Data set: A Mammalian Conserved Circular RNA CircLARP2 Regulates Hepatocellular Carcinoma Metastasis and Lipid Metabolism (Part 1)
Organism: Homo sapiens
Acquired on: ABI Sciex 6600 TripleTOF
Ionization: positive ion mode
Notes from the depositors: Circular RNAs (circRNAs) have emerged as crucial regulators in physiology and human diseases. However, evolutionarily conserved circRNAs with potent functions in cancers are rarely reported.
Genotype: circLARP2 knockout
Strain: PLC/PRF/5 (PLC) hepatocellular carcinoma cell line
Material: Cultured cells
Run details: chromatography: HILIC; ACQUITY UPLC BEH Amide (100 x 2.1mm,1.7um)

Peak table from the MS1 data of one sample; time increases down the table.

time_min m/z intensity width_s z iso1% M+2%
6.13 385.249 2.5e3 6 - - -
6.13 394.181 2.5e3 5 - - -
6.13 243.074 2.2e3 4 - - -
6.13 187.108 2.1e3 4 - - -
6.14 188.176 6.9e3 23 - - -
6.14 228.072 4.2e3 3 - - -
6.14 247.165 4.1e3 7 1 23 -
6.14 147.076 3.6e3 10 - - -
6.14 192.073 3.4e3 5 - - -
6.14 98.975 2.9e3 9 - - -
6.14 180.003 2.4e3 3 - - -
6.14 244.076 2.3e3 3 - - -
6.15 124.087 1.5e4 5 - - -
6.15 212.100 5.6e3 4 - - -
6.15 367.117 5.1e3 3 - - -
6.15 150.014 3.4e3 6 - - -
6.15 227.100 3.4e3 5 - - -
6.15 385.217 3.4e3 5 - - -
6.15 550.769 3.0e3 3 - - -
6.15 120.101 2.6e3 17 - - -
6.15 250.090 2.2e3 4 - - -
6.15 257.123 2.1e3 4 - - -
6.15 575.125 2.1e3 5 - - -
6.17 285.155 1.6e4 3 1 13 -
6.17 301.083 1.5e4 5 - - -
6.17 118.085 1.0e4 3 1 9 -
6.17 1078.547 7.0e3 5 1 70 24
6.17 150.057 6.6e3 6 - - -
6.17 72.080 4.7e3 5 - - -
6.17 323.061 3.8e3 5 1 19 -
6.17 1056.558 3.4e3 2 1 48 32
6.17 204.124 3.0e3 9 - - -
6.17 293.082 2.6e3 4 - - -
6.17 366.137 2.6e3 6 - - -
6.17 100.074 2.5e3 5 - - -
6.18 217.154 8.1e3 5 1 17 -
6.18 155.973 7.8e3 5 - - -
6.18 799.428 6.8e3 4 1 43 -
6.18 821.408 4.9e3 4 - - -
6.18 106.050 4.3e3 9 - - -
6.18 663.235 3.9e3 3 - - -
6.19 236.990 5.1e3 4 - - -
6.19 156.100 4.0e3 4 - - -
6.20 421.127 6.3e3 10 - - -
6.20 678.230 6.0e3 3 - - -
6.20 558.181 4.1e3 4 - - -
6.20 859.246 3.6e3 3 - - -
6.20 762.262 3.1e3 6 - - -
6.20 641.168 2.5e3 3 - - -
6.21 226.084 6.7e3 9 - - -
6.21 713.178 6.6e3 7 - - -
6.21 198.973 6.0e3 8 - - -
6.21 302.072 5.3e3 8 - - -
6.21 341.098 3.1e3 4 - - -
6.22 279.227 6.5e3 12 - - -
6.22 541.204 5.9e3 4 - - -
6.22 124.997 5.4e3 6 - - -
6.22 403.217 4.1e3 3 - - -
6.22 559.179 3.4e3 6 - - -
6.22 271.032 3.3e3 4 - - -
6.23 537.693 1.2e4 6 - - -
6.23 417.233 9.6e3 3 1 21 -
6.23 513.609 6.5e3 6 - - -
6.23 1067.370 5.1e3 5 1 44 -
6.23 922.841 4.1e3 3 - - -
6.23 1029.422 4.0e3 3 - - -
6.23 802.283 3.6e3 5 1 65 -
6.23 199.036 2.7e3 6 - - -
6.23 852.252 2.7e3 6 - - -
6.23 1054.415 2.1e3 4 - - -
6.24 573.146 8.1e3 6 - - -
6.24 362.092 5.5e3 3 - - -
6.24 654.744 3.0e3 4 - - -
6.24 98.985 2.7e3 3 - - -
6.25 573.138 1.0e4 6 1 50 -
6.25 673.734 5.8e3 4 - - -
6.25 705.200 4.4e3 6 - - -
6.25 534.192 3.8e3 4 - - -
6.25 798.307 3.4e3 4 - - -
6.25 448.092 2.5e3 5 - - -
6.26 540.204 4.7e3 4 - - -
6.26 791.815 4.2e3 5 - - -
6.26 705.185 3.6e3 6 - - -
6.26 820.287 2.8e3 6 - - -
6.26 356.075 2.7e3 8 - - -
6.27 545.176 7.1e3 4 - - -
6.27 162.076 5.8e3 6 - - -
6.27 807.217 4.0e3 6 1 50 -
6.27 691.234 3.3e3 4 - - -
6.29 362.210 1.2e4 7 - - -
6.29 545.184 4.0e3 7 - - -
6.29 456.075 3.8e3 9 - - -
6.29 310.109 3.4e3 6 - - -
6.29 522.196 3.4e3 7 - - -
6.30 362.084 1.5e4 3 1 18 -
6.30 274.091 1.2e4 4 - - -
6.30 550.116 5.5e3 6 - - -
6.30 336.086 4.4e3 4 - - -
6.30 829.214 4.2e3 7 - - -
6.30 622.170 2.4e3 4 - - -
6.31 313.098 1.2e4 5 - - -
6.31 287.008 3.6e3 6 - - -
6.31 227.043 2.7e3 7 - - -
6.31 261.139 2.6e3 5 - - -
6.31 432.217 2.2e3 4 - - -
6.32 236.989 9.9e3 4 - - -
6.32 278.103 7.2e3 5 - - -
6.32 293.015 4.8e3 5 - - -
6.32 568.308 4.0e3 5 - - -
6.32 214.106 3.9e3 5 - - -
6.32 724.231 3.7e3 4 - - -
6.32 646.835 2.6e3 10 - - -
6.32 611.171 2.5e3 6 - - -
6.32 572.098 2.4e3 4 - - -
6.32 429.245 2.3e3 5 - - -
6.32 292.099 2.2e3 7 - - -
6.32 809.411 2.2e3 4 - - -
6.32 357.211 2.1e3 4 - - -
6.33 285.153 1.1e4 7 1 14 -
6.33 375.195 1.1e4 5 - - -
6.33 236.993 9.3e3 7 - - -
6.33 333.103 8.7e3 5 - - -
6.33 188.175 7.8e3 62 - - -
6.33 802.406 5.9e3 4 3 87 -
6.33 304.158 4.0e3 5 - - -
6.33 809.735 3.9e3 3 - - -
6.33 332.093 3.4e3 6 - - -
6.33 299.071 3.3e3 6 - - -
6.33 155.973 3.1e3 5 - - -
6.33 459.283 2.7e3 3 - - -
6.33 295.148 2.6e3 9 - - -
6.33 817.397 2.5e3 4 - - -
6.33 810.069 2.1e3 9 - - -
6.33 917.765 2.1e3 4 3 135 -
6.34 477.165 8.7e3 5 - - -
6.34 157.058 6.3e3 4 - - -
6.34 312.124 5.9e3 5 - - -
6.34 162.112 5.5e3 19 - - -
6.34 407.111 5.1e3 5 - - -
6.34 204.122 4.7e3 10 - - -
6.34 211.143 4.1e3 7 - - -
6.34 986.453 3.9e3 3 - - -
6.34 182.080 3.9e3 7 - - -
6.34 284.079 3.5e3 15 - - -
6.34 533.297 3.0e3 7 - - -
6.34 471.157 2.8e3 5 - - -
6.34 274.187 2.6e3 7 - - -
6.34 480.259 2.3e3 8 - - -
6.34 601.811 2.1e3 6 - - -
6.35 483.107 1.9e4 4 - - -
6.35 269.110 7.2e3 7 - - -
6.35 132.076 5.8e3 47 - - -
6.35 341.100 5.3e3 5 - - -
6.35 176.102 4.1e3 9 - - -
6.35 485.103 3.6e3 4 - - -
6.35 802.074 3.5e3 9 3 173 -
6.35 824.054 3.3e3 3 - - -
6.35 248.062 3.0e3 4 - - -
6.35 986.106 3.0e3 3 - - -
6.35 986.779 2.9e3 4 - - -
6.35 824.400 2.7e3 5 - - -
6.35 613.146 2.6e3 5 - - -
6.35 602.055 2.5e3 5 - - -
6.35 363.081 2.2e3 4 - - -
6.36 244.127 8.1e3 5 - - -
6.36 457.142 6.0e3 5 1 17 -
6.36 111.057 3.5e3 5 - - -
6.36 118.085 3.3e3 21 - - -
6.36 646.330 3.0e3 10 - - -
6.36 825.059 2.9e3 4 - - -
6.36 405.057 2.3e3 5 - - -
6.37 383.111 1.2e4 5 1 22 -
6.37 159.075 8.8e3 10 - - -
6.37 338.096 7.6e3 3 1 18 -
6.37 264.095 6.3e3 5 - - -
6.37 72.080 4.8e3 56 - - -
6.37 219.025 4.3e3 3 - - -
6.37 225.034 3.7e3 6 - - -
6.37 354.075 3.6e3 5 - - -
6.37 220.065 3.4e3 4 - - -
6.37 468.251 2.5e3 5 - - -
6.37 702.345 2.3e3 4 - - -
6.37 531.319 2.3e3 4 - - -
6.37 359.154 2.2e3 6 - - -
6.38 192.074 1.4e4 6 1 11 -
6.38 389.047 8.1e3 5 1 19 35
6.38 293.083 5.5e3 5 - - -
6.38 403.058 5.2e3 6 - - -
6.38 214.058 4.5e3 7 - - -
6.38 291.973 3.4e3 10 - - -
6.38 697.360 2.3e3 8 1 33 -
6.39 533.102 1.0e4 4 - - -
6.39 157.061 6.6e3 11 1 14 -
6.39 188.033 4.4e3 7 - - -
6.39 403.064 4.2e3 6 - - -
6.39 317.179 2.4e3 5 - - -
6.39 206.054 2.3e3 56 - - -
6.41 276.000 1.5e4 6 - - -
6.41 754.165 1.1e4 6 1 22 9
6.41 343.160 8.7e3 5 - - -
6.41 446.270 7.3e3 7 - - -
6.41 991.200 6.2e3 5 - - -
6.41 371.240 3.6e3 6 - - -
6.41 770.137 3.2e3 6 1 29 -
6.41 626.082 2.8e3 7 - - -
6.41 349.149 2.7e3 6 - - -
6.41 227.111 2.7e3 8 - - -
6.41 252.094 2.4e3 4 - - -
6.41 615.583 2.3e3 4 - - -
6.41 1007.173 2.2e3 5 - - -
6.42 475.081 1.9e4 4 1 14 -
6.42 513.037 1.5e4 5 1 12 13
6.42 965.118 1.2e4 4 - - -
6.42 712.114 1.0e4 4 - - -
6.42 176.991 9.9e3 5 - - -
6.42 728.084 6.9e3 4 - - -
6.42 1003.086 6.0e3 6 - - -
6.42 949.150 5.7e3 4 - - -
6.42 385.127 5.4e3 30 - - -
6.42 766.046 4.7e3 5 1 48 -
6.42 981.095 4.2e3 4 - - -
6.42 62.060 3.8e3 4 - - -
6.42 109.075 3.6e3 15 - - -
6.42 742.086 3.4e3 4 - - -
6.42 449.030 3.4e3 4 - - -
6.42 495.146 3.2e3 4 - - -
6.42 491.057 3.1e3 4 - - -
6.42 443.091 3.0e3 4 - - -
6.42 731.097 2.9e3 4 - - -
6.42 1150.050 2.8e3 3 2 81 -
6.42 1150.303 2.5e3 5 - - -
6.42 927.167 2.4e3 3 - - -
6.42 979.120 2.4e3 5 1 31 -
6.42 723.108 2.2e3 3 - - -
6.42 355.151 2.2e3 12 - - -
6.43 431.115 1.3e4 4 - - -
6.43 617.260 9.7e3 4 1 27 -
6.43 453.098 9.0e3 4 1 15 -
6.43 702.905 3.9e3 4 2 93 -
6.43 690.134 3.8e3 4 - - -
6.43 858.402 2.9e3 4 - - -
6.43 315.163 2.9e3 5 - - -
6.43 98.982 2.8e3 4 - - -
6.43 173.020 2.5e3 5 - - -
6.44 367.064 9.2e3 25 1 19 42
6.44 220.080 2.9e3 4 - - -
6.44 361.136 2.1e3 9 - - -
6.46 332.145 1.8e4 5 1 14 -
6.46 354.127 1.5e4 5 - - -
6.46 341.144 1.4e4 6 1 18 -
6.46 329.144 6.4e3 8 1 21 -
6.46 242.065 2.4e3 5 - - -
6.46 457.187 2.4e3 4 - - -
6.47 370.097 3.3e3 7 - - -
6.47 410.023 3.0e3 4 - - -
6.47 668.107 2.7e3 4 - - -
6.47 435.210 2.5e3 5 - - -
6.47 360.148 2.2e3 15 - - -
6.47 297.109 2.1e3 4 - - -
6.48 370.103 3.1e3 5 - - -
6.48 340.061 2.4e3 5 - - -
6.49 696.857 2.7e3 20 2 69 -
6.49 416.221 2.6e3 5 - - -
6.51 658.063 9.7e3 4 - - -
6.51 680.047 3.5e3 5 1 27 -
6.53 383.162 3.4e3 5 1 23 -
6.53 405.146 3.1e3 5 - - -
6.53 421.118 2.6e3 5 - - -
6.55 200.040 3.4e3 9 - - -
6.55 457.141 2.3e3 8 - - -
6.56 401.212 8.5e3 6 1 26 7
6.56 367.117 7.3e3 5 1 19 -
6.56 383.090 5.7e3 6 - - -
6.56 216.014 2.4e3 6 - - -
6.57 439.140 2.5e3 5 - - -
6.57 405.020 2.4e3 13 - - -
6.59 265.085 9.8e3 7 - - -
6.59 294.052 2.7e3 9 - - -
6.59 144.065 2.4e3 8 - - -
6.60 172.060 1.4e4 4 - - -
6.60 176.090 8.8e3 5 - - -
6.60 234.033 5.2e3 4 - - -
6.60 701.866 3.5e3 6 1 22 -
6.60 338.341 2.9e3 19 - - -
6.60 613.053 2.6e3 4 - - -
6.60 278.075 2.2e3 8 - - -
6.61 602.290 3.0e3 7 2 72 -
6.61 294.048 2.8e3 8 - - -
6.62 602.039 2.3e3 15 1 57 -
6.64 264.089 5.8e3 26 - - -
6.64 194.032 3.4e3 27 - - -
6.64 442.180 2.3e3 8 - - -
6.64 287.066 2.1e3 10 - - -
6.65 192.022 7.1e3 4 - - -
6.65 802.383 6.9e3 10 3 122 -
6.65 256.092 5.7e3 6 - - -
6.65 111.055 4.9e3 59 - - -
6.65 626.357 3.2e3 9 1 39 -
6.65 697.363 2.4e3 8 2 48 -
6.65 420.194 2.3e3 7 - - -
6.65 383.036 2.3e3 4 - - -
6.66 95.060 1.0e4 8 - - -
6.66 803.048 7.5e3 8 3 91 -
6.66 583.341 7.4e3 7 1 43 -
6.66 345.125 4.8e3 8 1 21 -
6.66 292.176 4.7e3 7 2 34 -
6.66 170.043 3.8e3 7 - - -
6.66 152.031 3.7e3 6 - - -
6.66 685.278 3.5e3 37 1 34 -
6.66 169.070 3.2e3 7 - - -
6.66 333.058 2.7e3 9 - - -
6.66 361.097 2.7e3 7 - - -
6.66 109.735 2.6e3 3 - - -
6.66 202.089 2.3e3 12 - - -
6.66 112.086 2.1e3 8 - - -
6.67 93.044 1.6e4 7 1 6 -
6.67 377.201 1.2e4 4 1 20 -
6.67 329.142 7.8e3 9 1 16 -
6.67 246.079 7.3e3 5 - - -
6.67 389.051 4.0e3 4 - - -
6.67 131.033 3.7e3 5 - - -
6.67 81.044 3.6e3 11 - - -
6.67 82.052 3.5e3 10 - - -
6.67 85.027 2.5e3 6 - - -
6.67 411.032 2.5e3 7 - - -
6.67 222.028 2.5e3 21 - - -
6.67 439.030 2.2e3 4 - - -
6.69 175.118 1.8e4 39 - - -
6.69 158.044 1.2e4 4 1 12 -
6.69 399.142 1.2e4 41 1 26 -
6.69 220.018 1.1e4 4 - - -
6.69 176.054 1.1e4 4 - - -
6.69 391.191 8.5e3 4 1 24 -
6.69 419.111 6.7e3 5 1 18 -
6.69 373.206 5.6e3 4 1 23 -
6.69 248.111 5.1e3 7 - - -
6.69 213.096 4.7e3 8 - - -
6.69 417.044 4.5e3 4 - - -
6.69 234.095 4.2e3 10 - - -
6.69 88.038 3.6e3 5 - - -
6.69 423.251 3.4e3 6 2 62 -
6.69 155.596 2.9e3 6 - - -
6.69 403.229 2.9e3 7 - - -
6.69 147.606 2.8e3 5 - - -
6.69 186.097 2.8e3 8 - - -
6.69 314.085 2.6e3 10 - - -
6.69 250.092 2.4e3 18 - - -
6.69 428.161 2.4e3 4 - - -
6.69 235.993 2.2e3 4 - - -
6.70 242.077 5.9e3 5 - - -
6.70 290.134 4.2e3 9 - - -
6.70 116.033 3.1e3 9 - - -
6.70 312.117 2.8e3 6 - - -
6.70 252.105 2.4e3 8 - - -
6.71 266.123 9.5e3 10 - - -
6.71 271.034 7.4e3 7 - - -
6.71 603.245 5.8e3 4 - - -
6.71 265.109 2.4e3 42 - - -
6.72 445.130 1.4e4 4 1 24 10
6.72 458.233 7.4e3 6 1 26 11
6.72 233.078 7.4e3 6 - - -
6.72 480.261 4.9e3 9 1 33 -
6.72 407.176 4.1e3 4 - - -
6.72 845.491 2.9e3 7 - - -
6.72 949.428 2.5e3 4 1 56 -
6.73 313.112 7.4e3 4 - - -
6.73 129.101 3.1e3 9 - - -
6.73 610.330 2.6e3 15 3 113 -
6.73 608.311 2.5e3 6 - - -
6.75 387.152 1.7e4 4 - - -
6.75 786.161 1.1e4 4 1 33 11
6.75 285.069 1.0e4 4 - - -
6.75 417.205 1.0e4 4 1 21 -
6.75 808.143 5.0e3 5 1 35 -
6.75 348.068 5.0e3 4 - - -
6.75 439.099 3.9e3 6 1 30 -
6.75 301.040 2.3e3 4 - - -
6.76 333.176 7.5e3 6 1 20 -
6.76 263.084 7.1e3 4 - - -
6.76 262.127 5.6e3 5 - - -
6.76 367.120 3.9e3 7 - - -
6.76 355.153 3.9e3 8 1 24 -
6.76 276.143 3.0e3 7 - - -
6.77 308.089 4.3e3 14 1 17 -
6.77 355.158 2.9e3 8 - - -
6.78 245.075 2.5e3 8 - - -
6.78 337.087 2.3e3 4 - - -
6.80 366.132 3.0e3 5 - - -
6.80 260.169 2.8e3 8 - - -
6.80 609.205 2.3e3 6 - - -
6.80 1038.509 2.2e3 5 2 98 -
6.81 635.098 1.9e4 4 1 21 5
6.81 791.362 3.4e3 7 1 43 19
6.81 657.081 2.9e3 4 - - -
6.81 474.255 2.2e3 7 1 36 -
6.82 688.110 1.3e4 5 1 30 7
6.82 325.055 1.1e4 5 2 28 -
6.82 333.569 9.4e3 5 2 37 -
6.82 649.102 8.0e3 5 1 24 -
6.82 710.092 3.9e3 5 - - -
